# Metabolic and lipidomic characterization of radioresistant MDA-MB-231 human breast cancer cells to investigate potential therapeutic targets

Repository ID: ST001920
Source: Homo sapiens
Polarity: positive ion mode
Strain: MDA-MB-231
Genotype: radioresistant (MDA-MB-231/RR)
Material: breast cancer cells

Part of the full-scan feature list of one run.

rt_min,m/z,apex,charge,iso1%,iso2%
0.52,686.3,2.7e4,-,-,-
0.52,642.5,2.0e4,-,-,-
0.52,1042.4,1.8e4,-,-,-
0.52,782.6,3.8e4,-,-,-
0.52,594.9,3.7e4,-,-,-
0.52,733.8,3.2e4,-,-,-
0.52,772.6,2.6e4,-,-,-
0.52,1168.5,2.4e4,-,-,-
0.52,1168.2,2.3e4,-,-,-
0.52,608.9,3.4e4,-,-,-
0.52,609.6,3.0e4,-,-,-
0.52,763.7,2.3e4,1,66,-
0.52,1044.7,2.2e4,-,-,-
0.52,766.4,2.1e4,-,-,-
0.52,1034.4,1.9e4,-,-,-
0.52,792.7,1.9e4,1,77,-
0.52,805.0,3.3e4,-,-,-
0.52,504.6,2.8e4,-,-,-
0.52,810.5,2.6e4,-,-,-
0.52,744.5,2.4e4,-,-,-
0.52,684.0,2.1e4,-,-,-
0.52,836.3,2.0e4,-,-,-
0.53,576.7,3.0e4,-,-,-
0.53,775.6,2.5e4,-,-,-
0.53,598.6,1.8e4,1,56,-
0.53,704.5,2.6e4,1,56,-
0.53,641.0,2.2e4,-,-,-
0.53,735.5,2.2e4,-,-,-
0.53,504.6,2.1e4,-,-,-
0.53,576.1,1.9e4,-,-,-
0.53,592.9,3.4e4,-,-,-
0.53,784.9,3.3e4,-,-,-
0.53,812.7,2.5e4,-,-,-
0.53,823.1,2.4e4,-,-,-
0.53,835.9,1.9e4,-,-,-
0.53,576.4,3.2e4,-,-,-
0.53,815.2,3.2e4,-,-,-
0.53,796.6,2.7e4,-,-,-
0.53,746.7,2.3e4,-,-,-
0.53,1054.1,2.2e4,-,-,-
0.53,773.9,2.0e4,-,-,-
0.53,720.7,3.0e4,-,-,-
0.53,897.2,2.8e4,-,-,-
0.53,757.6,1.9e4,-,-,-
0.53,1039.3,1.9e4,1,99,-
0.53,1038.9,1.9e4,-,-,-
0.53,522.3,1.9e4,-,-,-
0.54,1035.8,2.9e4,-,-,-
0.54,782.9,2.8e4,-,-,-
0.54,808.6,2.7e4,-,-,-
0.54,775.2,2.6e4,-,-,-
0.54,825.5,2.2e4,-,-,-
0.54,1169.3,2.0e4,-,-,-
0.54,592.1,1.9e4,-,-,-
0.54,719.8,1.9e4,-,-,-
0.54,596.8,1.8e4,-,-,-
0.54,800.0,3.1e4,-,-,-
0.54,508.6,2.7e4,-,-,-
0.54,797.3,2.6e4,-,-,-
0.54,1037.4,2.4e4,-,-,-
0.54,985.6,2.2e4,-,-,-
0.54,532.5,2.2e4,-,-,-
0.54,624.6,2.0e4,-,-,-
0.54,896.5,2.9e4,-,-,-
0.54,985.0,2.6e4,-,-,-
0.54,833.5,2.3e4,-,-,-
0.54,627.3,2.3e4,-,-,-
0.54,799.3,2.2e4,-,-,-
0.54,734.6,3.7e4,-,-,-
0.54,805.7,2.4e4,-,-,-
0.54,776.3,2.3e4,1,64,-
0.54,841.2,1.8e4,-,-,-
0.54,985.3,3.1e4,-,-,-
0.55,746.5,3.2e4,1,49,-
0.55,592.8,3.1e4,-,-,-
0.55,840.9,1.9e4,-,-,-
0.55,575.7,1.9e4,-,-,-
0.55,703.5,3.0e4,-,-,-
0.55,522.6,2.3e4,-,-,-
0.55,809.5,2.3e4,-,-,-
0.55,1035.4,2.2e4,-,-,-
0.55,812.2,2.2e4,-,-,-
0.55,816.2,2.2e4,-,-,-
0.55,1042.3,2.1e4,1,54,-
0.55,748.5,2.1e4,-,-,-
0.55,822.3,2.1e4,-,-,-
0.55,826.3,1.9e4,1,76,-
0.55,919.8,1.8e4,-,-,-
0.55,533.2,1.8e4,-,-,-
0.55,720.1,3.2e4,-,-,-
0.55,774.5,3.2e4,-,-,-
0.55,627.0,2.5e4,-,-,-
0.55,598.8,1.9e4,-,-,-
0.55,614.9,1.8e4,-,-,-
0.55,1037.7,2.1e4,-,-,-
0.56,762.9,3.2e4,-,-,-
0.56,790.5,3.0e4,-,-,-
0.56,896.7,2.6e4,1,55,-
0.56,685.3,2.4e4,-,-,-
0.56,643.1,2.0e4,-,-,-
0.56,792.4,1.9e4,-,-,-
0.56,769.4,1.9e4,-,-,-
0.56,833.1,2.3e4,-,-,-
0.56,577.4,2.0e4,-,-,-
0.56,735.6,2.0e4,-,-,-
0.56,594.2,3.6e4,-,-,-
0.56,1035.0,2.4e4,-,-,-
0.56,586.1,2.3e4,-,-,-
0.56,611.9,2.3e4,-,-,-
0.56,920.3,2.0e4,-,-,-
0.56,585.1,3.3e4,-,-,-
0.56,594.1,2.5e4,-,-,-
0.56,835.4,2.1e4,-,-,-
0.56,671.8,1.9e4,-,-,-
0.56,1032.9,1.9e4,-,-,-
0.56,580.8,1.8e4,-,-,-
0.56,816.8,3.5e4,-,-,-
0.56,578.2,3.3e4,-,-,-
0.56,814.8,2.7e4,-,-,-
0.56,780.5,2.4e4,-,-,-
0.56,808.3,2.4e4,-,-,-
0.56,791.2,2.1e4,-,-,-
0.56,984.6,2.1e4,-,-,-
0.56,736.3,1.9e4,-,-,-
0.57,578.8,3.7e4,-,-,-
0.57,1036.7,2.8e4,-,-,-
0.57,796.5,2.6e4,-,-,-
0.57,776.4,2.4e4,-,-,-
0.57,835.0,2.1e4,-,-,-
0.57,704.5,2.0e4,-,-,-
0.57,831.1,1.9e4,-,-,-
0.57,679.8,1.9e4,-,-,-
0.57,896.3,2.9e4,-,-,-
0.57,895.0,2.4e4,-,-,-
0.57,747.4,2.4e4,-,-,-
0.57,611.6,2.3e4,-,-,-
0.57,1007.4,2.0e4,-,-,-
0.57,1058.3,1.9e4,1,62,-
0.57,815.5,2.7e4,-,-,-
0.57,1045.0,2.7e4,-,-,-
0.57,810.7,2.6e4,-,-,-
0.57,746.9,2.2e4,-,-,-
0.57,670.3,2.0e4,-,-,-
0.57,843.8,1.8e4,-,-,-
0.57,1014.1,3.2e4,-,-,-
0.57,504.8,2.2e4,-,-,-
0.57,584.6,2.1e4,-,-,-
0.57,833.9,2.0e4,-,-,-
0.57,782.5,3.6e4,1,62,-
0.57,609.0,3.4e4,-,-,-
0.57,815.5,2.8e4,-,-,-
0.57,609.9,2.7e4,-,-,-
0.57,806.5,2.4e4,-,-,-
0.57,671.3,1.9e4,-,-,-
0.57,808.9,1.9e4,-,-,-
0.57,627.2,1.9e4,-,-,-
0.58,768.4,3.5e4,-,-,-
0.58,782.6,3.0e4,1,73,-
0.58,836.3,2.7e4,-,-,-
0.58,719.2,2.4e4,-,-,-
0.58,772.7,2.2e4,-,-,-
0.58,612.8,2.2e4,-,-,-
0.58,774.3,2.0e4,-,-,-
0.58,721.6,1.9e4,-,-,-
0.58,733.2,1.8e4,-,-,-
0.58,705.3,1.8e4,-,-,-
0.58,722.5,2.1e4,-,-,-
0.58,1038.4,2.0e4,-,-,-
0.58,625.6,1.9e4,-,-,-
0.58,703.5,2.6e4,-,-,-
0.58,576.5,2.3e4,-,-,-
0.58,1042.9,2.1e4,-,-,-
0.58,777.2,2.1e4,-,-,-
0.58,904.5,2.0e4,-,-,-
0.58,766.3,2.0e4,-,-,-
0.58,532.5,1.9e4,-,-,-
0.58,824.7,2.2e4,-,-,-
0.58,794.5,2.2e4,-,-,-
0.58,641.2,2.0e4,-,-,-
0.58,1056.0,1.9e4,-,-,-
0.58,785.0,3.4e4,-,-,-
0.58,827.6,2.1e4,-,-,-
0.58,825.2,2.0e4,-,-,-
0.58,586.3,2.0e4,-,-,-
0.59,563.4,3.9e4,-,-,-
0.59,703.6,2.9e4,-,-,-
0.59,810.4,2.4e4,-,-,-
0.59,846.7,2.4e4,-,-,-
0.59,592.1,2.2e4,-,-,-
0.59,750.4,2.2e4,-,-,-
0.59,707.7,2.1e4,-,-,-
0.59,577.7,2.0e4,-,-,-
0.59,1009.3,3.7e4,-,-,-
0.59,592.9,3.1e4,-,-,-
0.59,834.2,2.5e4,1,85,-
0.59,783.6,2.1e4,-,-,-
0.59,805.9,2.0e4,-,-,-
0.59,641.6,2.0e4,-,-,-
0.59,1041.3,2.0e4,-,-,-
0.59,1071.8,1.8e4,-,-,-
0.59,704.3,2.6e4,-,-,-
0.59,747.5,2.5e4,-,-,-
0.59,834.2,2.3e4,-,-,-
0.59,607.2,1.9e4,-,-,-
0.59,767.4,1.9e4,-,-,-
0.59,894.5,1.8e4,-,-,-
0.59,640.5,2.7e4,-,-,-
0.59,775.4,2.5e4,-,-,-
0.59,730.6,2.1e4,-,-,-
0.59,598.9,1.8e4,-,-,-
0.59,1019.4,1.8e4,1,67,-
0.60,895.9,3.5e4,-,-,-
0.60,684.1,2.7e4,-,-,-
0.60,615.1,2.6e4,-,-,-
0.60,703.2,2.5e4,-,-,-
0.60,806.4,2.5e4,-,-,-
0.60,626.9,2.5e4,-,-,-
0.60,822.8,2.4e4,-,-,-
0.60,606.6,2.1e4,-,-,-
0.60,640.9,1.9e4,-,-,-
0.60,1070.6,1.8e4,-,-,-
0.60,799.3,3.4e4,-,-,-
0.60,895.0,2.7e4,-,-,-
0.60,609.4,2.3e4,-,-,-
0.60,687.0,2.2e4,-,-,-
0.60,735.1,1.8e4,-,-,-
0.60,817.2,3.1e4,-,-,-
0.60,612.6,2.4e4,-,-,-
0.60,824.1,2.1e4,-,-,-
0.60,625.3,1.8e4,-,-,-
0.60,1014.3,3.5e4,-,-,-
0.60,810.6,2.6e4,-,-,-
0.60,585.4,2.4e4,-,-,-
0.60,607.9,2.3e4,-,-,-
0.60,1042.9,2.1e4,-,-,-
0.60,746.5,3.8e4,-,-,-
0.60,985.6,3.2e4,1,76,-
0.60,1040.3,2.0e4,-,-,-
0.60,1168.5,2.0e4,-,-,-
0.60,622.5,1.9e4,-,-,-
0.61,624.9,2.4e4,-,-,-
0.61,896.4,2.3e4,-,-,-
0.61,748.2,2.3e4,-,-,-
0.61,685.1,2.2e4,-,-,-
0.61,1072.7,2.1e4,-,-,-
0.61,830.5,1.9e4,-,-,-
0.61,601.0,1.9e4,-,-,-
0.61,594.4,3.7e4,-,-,-
0.61,1035.8,3.0e4,-,-,-
0.61,595.3,2.6e4,-,-,-
0.61,1037.2,2.1e4,-,-,-
0.61,780.5,2.0e4,-,-,-
0.61,537.4,2.0e4,-,-,-
0.61,1041.6,1.9e4,-,-,-
0.61,811.4,2.4e4,-,-,-
0.61,776.5,2.4e4,-,-,-
0.61,781.5,1.9e4,-,-,-
0.61,804.6,3.1e4,-,-,-
0.61,790.2,2.7e4,-,-,-
0.61,812.5,2.1e4,-,-,-
0.61,763.1,2.0e4,-,-,-
0.61,769.5,2.0e4,-,-,-
0.61,625.9,2.0e4,-,-,-
0.61,808.3,1.9e4,-,-,-
0.61,776.0,1.8e4,-,-,-
0.61,808.6,3.5e4,-,-,-
0.61,562.8,3.2e4,1,57,-
0.61,718.4,2.9e4,-,-,-
0.61,564.2,2.9e4,-,-,-
0.61,808.7,2.5e4,-,-,-
0.61,575.9,2.2e4,-,-,-
0.61,744.5,2.2e4,1,62,-
0.61,774.2,2.1e4,-,-,-
0.62,762.7,3.2e4,-,-,-
0.62,608.2,2.8e4,-,-,-
0.62,752.6,2.5e4,-,-,-
0.62,1036.6,2.0e4,-,-,-
0.62,590.9,2.0e4,-,-,-
0.62,734.6,3.7e4,1,59,-
0.62,895.8,3.2e4,-,-,-
0.62,1008.9,2.8e4,-,-,-
0.62,784.2,2.4e4,-,-,-
0.62,763.3,1.9e4,-,-,-
0.62,1008.0,1.8e4,-,-,-
0.62,579.0,3.7e4,-,-,-
0.62,585.1,3.6e4,1,60,-
0.62,1071.2,1.8e4,-,-,-
0.62,832.9,3.0e4,-,-,-
0.62,826.8,2.4e4,-,-,-
0.62,1044.1,2.0e4,-,-,-
0.62,578.6,3.7e4,-,-,-
0.62,563.3,3.5e4,-,-,-
0.62,595.8,3.1e4,-,-,-
0.62,837.3,2.5e4,-,-,-
0.62,596.2,2.4e4,-,-,-
0.62,598.5,2.3e4,-,-,-
0.62,626.6,2.3e4,-,-,-
0.62,671.6,2.2e4,-,-,-
0.62,591.4,1.9e4,-,-,-
0.62,1033.2,1.9e4,-,-,-
0.62,480.6,1.9e4,-,-,-
0.63,759.4,3.3e4,-,-,-
0.63,798.9,2.5e4,-,-,-
0.63,766.5,1.9e4,-,-,-
0.63,747.8,1.9e4,-,-,-
0.63,834.0,3.0e4,-,-,-
0.63,684.1,2.7e4,-,-,-
0.63,817.4,2.9e4,-,-,-
0.63,720.7,2.9e4,-,-,-
0.63,718.3,2.6e4,-,-,-
0.63,897.0,2.2e4,-,-,-
0.63,746.2,2.0e4,-,-,-
0.63,748.6,2.0e4,-,-,-
0.63,778.3,1.9e4,-,-,-
0.63,843.9,1.8e4,-,-,-
0.63,768.5,3.4e4,-,-,-
0.63,752.3,2.3e4,-,-,-
0.63,1169.5,1.9e4,-,-,-
0.63,834.6,2.6e4,1,46,-
0.63,1008.5,2.3e4,-,-,-
0.63,775.6,1.9e4,-,-,-
0.64,811.6,2.4e4,-,-,-
0.64,586.3,2.0e4,-,-,-
0.64,1037.6,1.9e4,-,-,-
0.64,1072.1,2.6e4,1,64,-
0.64,810.7,2.3e4,-,-,-
0.64,773.2,2.3e4,-,-,-
0.64,795.5,2.2e4,-,-,-
0.64,794.5,2.1e4,-,-,-
0.64,1041.4,3.0e4,-,-,-
0.64,811.9,2.6e4,-,-,-
0.64,687.7,2.4e4,-,-,-
0.64,1033.9,2.1e4,-,-,-
0.64,1056.6,1.9e4,-,-,-
0.64,537.2,1.8e4,-,-,-
0.64,685.0,2.8e4,-,-,-
0.64,832.6,2.6e4,-,-,-
0.64,624.6,2.5e4,-,-,-
0.64,730.4,2.4e4,-,-,-
0.64,504.6,2.3e4,-,-,-
0.64,792.4,2.3e4,1,70,-
0.64,706.7,1.9e4,-,-,-
0.64,782.9,1.9e4,-,-,-
0.64,983.3,1.8e4,-,-,-
0.64,590.6,1.8e4,-,-,-
0.64,785.0,3.2e4,-,-,-
0.64,1063.7,1.9e4,-,-,-
0.65,746.5,3.4e4,-,-,-
0.65,776.4,2.2e4,1,52,-
0.65,623.1,1.9e4,-,-,-
0.65,484.7,1.9e4,-,-,-
0.65,577.5,2.4e4,-,-,-
0.65,1036.2,2.3e4,-,-,-
0.65,687.9,1.9e4,-,-,-
0.65,825.5,1.8e4,-,-,-
0.65,611.0,3.6e4,-,-,-
0.65,609.7,3.0e4,-,-,-
0.65,775.7,2.0e4,-,-,-
0.65,896.6,3.5e4,-,-,-
0.65,532.2,3.4e4,-,-,-
0.65,768.4,3.2e4,-,-,-
0.65,798.3,2.3e4,-,-,-
0.65,1042.1,2.0e4,1,85,-
0.65,1039.3,1.9e4,1,79,-
0.65,609.1,3.2e4,-,-,-
0.65,816.4,3.1e4,-,-,-
0.65,833.1,2.6e4,1,74,-
0.65,798.0,2.5e4,-,-,-
0.65,1031.0,2.1e4,1,77,-
0.65,591.3,2.1e4,-,-,-
0.65,814.1,1.9e4,-,-,-
0.66,610.1,3.3e4,-,-,-
0.66,746.7,2.7e4,1,77,-
0.66,808.6,2.6e4,-,-,-
0.66,1072.2,2.2e4,-,-,-
0.66,894.6,2.2e4,-,-,-
0.66,823.3,2.1e4,-,-,-
0.66,1032.8,1.8e4,-,-,-
0.66,504.7,1.8e4,-,-,-
0.66,895.6,3.4e4,-,-,-
0.66,608.5,3.2e4,-,-,-
0.66,577.0,2.7e4,-,-,-
0.66,1037.3,2.3e4,1,85,-
0.66,1035.2,2.0e4,-,-,-
0.66,685.0,2.3e4,-,-,-
0.66,640.9,2.1e4,-,-,-
0.66,1040.6,1.9e4,-,-,-
0.66,759.7,3.6e4,-,-,-
0.66,805.2,2.8e4,-,-,-
0.66,797.1,2.7e4,-,-,-
0.66,626.7,2.3e4,-,-,-
0.66,1040.2,1.9e4,-,-,-
0.66,720.0,2.8e4,-,-,-
0.66,704.6,2.5e4,-,-,-
0.66,822.9,2.3e4,-,-,-
0.66,612.8,2.0e4,-,-,-
0.66,686.1,1.9e4,-,-,-
0.66,773.9,1.9e4,-,-,-
0.66,825.1,1.8e4,-,-,-
0.67,579.0,3.6e4,-,-,-
